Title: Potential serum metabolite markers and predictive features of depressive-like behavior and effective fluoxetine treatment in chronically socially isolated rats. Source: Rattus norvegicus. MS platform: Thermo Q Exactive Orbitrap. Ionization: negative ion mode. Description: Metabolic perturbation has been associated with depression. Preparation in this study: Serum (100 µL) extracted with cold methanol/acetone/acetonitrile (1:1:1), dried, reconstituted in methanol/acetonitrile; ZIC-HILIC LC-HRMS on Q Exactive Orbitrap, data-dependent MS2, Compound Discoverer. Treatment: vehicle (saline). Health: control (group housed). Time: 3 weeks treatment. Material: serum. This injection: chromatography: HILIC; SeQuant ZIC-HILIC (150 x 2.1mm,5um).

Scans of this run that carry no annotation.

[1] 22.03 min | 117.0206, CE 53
71.0504 : 26, 76.0650 : 22, 99.9268 : 100.

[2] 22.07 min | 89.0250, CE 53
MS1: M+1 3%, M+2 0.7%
71.0138 : 3, 87.0093 : 2, 89.0251 : 100.

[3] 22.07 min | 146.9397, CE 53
59.0245 : 4, 61.9882 : 100, 89.0249 : 7, 102.9498 : 5.

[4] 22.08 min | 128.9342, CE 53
53.7265 : 39, 56.3332 : 36, 57.1020 : 42, 59.8008 : 40, 67.4462 : 44, 67.9529 : 44, 74.8797 : 39, 84.5665 : 43, 84.9435 : 100, 89.7052 : 50, 100.7573 : 44, 111.6942 : 44, 121.2769 : 44.

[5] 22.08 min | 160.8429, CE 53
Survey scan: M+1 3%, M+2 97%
63.6891 : 15, 79.2130 : 15, 112.7750 : 18, 153.2420 : 17, 160.8431 : 100.

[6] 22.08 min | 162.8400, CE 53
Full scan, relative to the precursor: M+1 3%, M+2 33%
52.5979 : 18, 65.4539 : 23, 75.4644 : 24, 76.3694 : 23, 82.6644 : 24, 95.6737 : 25, 135.4393 : 24, 143.5559 : 21, 162.8403 : 100.

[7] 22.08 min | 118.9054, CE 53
56.6664 : 73, 56.8001 : 60, 65.1413 : 74, 76.8820 : 72, 87.9481 : 100, 114.7776 : 84.

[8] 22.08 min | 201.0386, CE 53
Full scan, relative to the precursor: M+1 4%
50.1589 : 22, 89.0251 : 100, 143.7632 : 23, 173.7377 : 26, 177.0414 : 27.

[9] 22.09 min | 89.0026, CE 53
71.0140 : 100, 87.0095 : 58.

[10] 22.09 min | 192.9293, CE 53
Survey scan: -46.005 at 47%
60.1176 : 82, 61.1402 : 79, 67.2905 : 94, 70.6711 : 79, 91.9744 : 97, 95.5728 : 99, 156.5560 : 100, 171.4875 : 81, 178.4381 : 95.

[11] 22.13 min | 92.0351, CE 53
50.1094 : 4, 50.7408 : 3, 50.7507 : 4, 50.9112 : 3, 79.7101 : 4, 79.8089 : 4, 82.9209 : 4, 92.0353 : 100.

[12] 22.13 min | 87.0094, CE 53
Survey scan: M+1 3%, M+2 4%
58.4188 : 28, 71.8528 : 25, 71.9164 : 28, 87.0094 : 100.

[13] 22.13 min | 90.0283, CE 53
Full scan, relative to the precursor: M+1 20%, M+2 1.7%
64.6095 : 4, 90.0284 : 100.

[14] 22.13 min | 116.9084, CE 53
71.0505 : 44, 73.0296 : 48, 99.9266 : 100.

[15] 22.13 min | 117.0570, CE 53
71.0501 : 45, 73.0297 : 68, 91.9742 : 57, 99.9269 : 100, 117.0569 : 98.

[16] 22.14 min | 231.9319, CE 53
50.6391 : 76, 55.0190 : 89, 94.6952 : 91, 95.2276 : 100.

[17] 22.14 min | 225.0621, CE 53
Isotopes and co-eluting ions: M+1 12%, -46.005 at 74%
52.8080 : 74, 62.2212 : 100, 65.0034 : 80, 70.3506 : 92, 74.3779 : 97, 120.6309 : 89, 136.5731 : 96, 186.8847 : 90.

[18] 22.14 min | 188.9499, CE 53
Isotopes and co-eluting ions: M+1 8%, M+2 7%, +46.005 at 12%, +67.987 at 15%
66.0472 : 78, 90.0804 : 88, 93.1040 : 89, 144.9604 : 100, 145.0723 : 88.

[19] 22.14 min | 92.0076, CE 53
54.2528 : 95, 62.6256 : 100.

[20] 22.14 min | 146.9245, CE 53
61.9882 : 100, 87.9257 : 5, 89.0252 : 9, 102.9500 : 5.

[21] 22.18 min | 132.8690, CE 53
56.6984 : 8, 61.2493 : 7, 63.7365 : 9, 66.4887 : 8, 67.6318 : 9, 69.9649 : 8, 83.3341 : 10, 96.9495 : 8, 132.8690 : 100.

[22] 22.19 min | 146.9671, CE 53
54.9177 : 4, 56.9139 : 4, 58.9587 : 5, 61.9883 : 100, 87.8979 : 5, 87.9260 : 6, 89.0249 : 7, 95.8766 : 5, 102.9497 : 9, 118.9680 : 5.

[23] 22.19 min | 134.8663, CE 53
72.5908 : 7, 78.7071 : 6, 134.8666 : 100.

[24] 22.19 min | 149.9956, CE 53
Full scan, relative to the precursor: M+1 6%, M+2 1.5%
51.0017 : 69, 62.9791 : 76, 127.0750 : 100, 137.9709 : 79.

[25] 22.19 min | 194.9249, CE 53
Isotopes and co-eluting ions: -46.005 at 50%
50.2841 : 62, 53.3391 : 80, 71.4179 : 100, 74.2788 : 79, 88.3007 : 81, 100.8968 : 85, 131.7719 : 84, 140.7846 : 74, 151.5517 : 81.

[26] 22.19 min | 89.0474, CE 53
71.0139 : 100, 72.9932 : 22, 87.0094 : 76.

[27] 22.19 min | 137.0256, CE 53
53.9223 : 17, 54.8909 : 18, 93.0353 : 100.

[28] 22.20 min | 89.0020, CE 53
71.0140 : 100, 87.0094 : 54.

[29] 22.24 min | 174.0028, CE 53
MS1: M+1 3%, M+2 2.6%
61.9883 : 100, 91.9740 : 13, 99.9268 : 12, 141.9334 : 9.

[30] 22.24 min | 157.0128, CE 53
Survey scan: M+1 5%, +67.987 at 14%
50.4062 : 21, 54.1586 : 20, 67.0283 : 22, 71.4293 : 23, 73.0813 : 25, 85.2889 : 24, 89.0250 : 100.

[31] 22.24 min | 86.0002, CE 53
50.9427 : 45, 52.4922 : 46, 72.1220 : 50, 86.0003 : 100.

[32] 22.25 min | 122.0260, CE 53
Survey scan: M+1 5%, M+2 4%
61.9882 : 86, 91.9739 : 60, 94.0309 : 46, 122.0265 : 100.

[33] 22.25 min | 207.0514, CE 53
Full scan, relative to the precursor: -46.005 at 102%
51.7731 : 80, 63.2172 : 79, 66.4817 : 83, 66.6267 : 77, 114.2692 : 100.

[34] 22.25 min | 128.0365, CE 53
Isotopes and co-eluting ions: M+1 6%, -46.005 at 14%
91.9766 : 55, 99.0474 : 100, 115.9477 : 56, 128.0365 : 72.

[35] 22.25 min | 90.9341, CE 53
72.4333 : 100, 79.4912 : 93.

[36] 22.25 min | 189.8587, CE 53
54.1635 : 78, 59.8509 : 95, 61.2361 : 83, 63.7720 : 89, 65.2290 : 85, 77.3274 : 86, 89.6919 : 91, 134.6122 : 99, 137.8206 : 100, 151.5198 : 94.

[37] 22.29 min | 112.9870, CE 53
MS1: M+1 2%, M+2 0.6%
51.6916 : 4, 52.7903 : 5, 56.2483 : 5, 58.2989 : 4, 58.5696 : 5, 58.5790 : 5, 59.4760 : 5, 59.5492 : 5, 61.9693 : 5, 63.1435 : 5, 68.9957 : 100, 112.9868 : 7.

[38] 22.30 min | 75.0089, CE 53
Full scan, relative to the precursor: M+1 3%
52.6798 : 6, 53.9133 : 6, 59.3175 : 7, 69.1155 : 8, 75.0089 : 100.

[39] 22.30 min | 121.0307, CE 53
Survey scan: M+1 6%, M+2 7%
57.0313 : 15, 64.9504 : 16, 69.8977 : 16, 121.0310 : 100.

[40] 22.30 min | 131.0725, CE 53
50.3777 : 44, 60.3380 : 46, 69.8621 : 50, 79.8107 : 50, 85.0663 : 100, 94.5975 : 50, 102.5528 : 50, 126.3691 : 51, 127.8888 : 70, 131.0730 : 86.
